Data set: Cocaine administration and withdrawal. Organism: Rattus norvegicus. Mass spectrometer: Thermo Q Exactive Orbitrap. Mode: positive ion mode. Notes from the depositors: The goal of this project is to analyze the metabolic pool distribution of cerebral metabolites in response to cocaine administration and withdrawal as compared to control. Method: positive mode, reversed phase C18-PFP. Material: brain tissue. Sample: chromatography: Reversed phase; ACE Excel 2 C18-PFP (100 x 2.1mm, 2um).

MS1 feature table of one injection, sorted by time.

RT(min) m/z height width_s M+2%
0.64 884.4 7.8e4 2 -
0.64 961.5 7.7e4 3 -
0.64 768.4 7.5e4 2 -
0.64 881.3 7.4e4 4 -
0.64 666.7 7.1e4 2 -
0.64 819.3 6.7e4 3 -
0.64 820.5 6.7e4 4 -
0.64 983.8 6.6e4 3 -
0.64 691.7 6.5e4 2 -
0.64 804.0 6.4e4 3 -
0.64 893.9 6.3e4 2 -
0.64 835.8 6.3e4 2 -
0.64 911.8 6.1e4 2 -
0.64 859.4 6.1e4 2 -
0.64 771.8 6.1e4 2 -
0.64 897.6 6.1e4 2 -
0.64 506.1 6.0e4 2 -
0.64 951.1 6.0e4 2 -
0.64 958.2 5.9e4 2 -
0.64 708.6 5.8e4 3 -
0.64 831.7 5.8e4 2 -
0.64 609.8 5.5e4 4 -
0.64 670.7 5.5e4 1 -
0.64 705.3 5.5e4 2 -
0.64 581.6 5.4e4 3 -
0.64 659.7 5.3e4 3 -
0.64 857.2 5.2e4 4 -
0.64 543.1 5.2e4 2 -
0.64 979.2 5.2e4 3 -
0.64 868.4 5.2e4 4 -
0.64 852.6 5.1e4 3 -
0.64 890.9 5.0e4 3 -
0.64 862.0 5.0e4 4 -
0.64 949.4 5.0e4 3 -
0.64 765.3 5.0e4 3 -
0.64 697.7 5.0e4 4 -
0.64 989.2 4.9e4 3 -
0.64 735.7 4.9e4 4 -
0.64 577.6 4.8e4 3 -
0.64 858.4 4.8e4 4 -
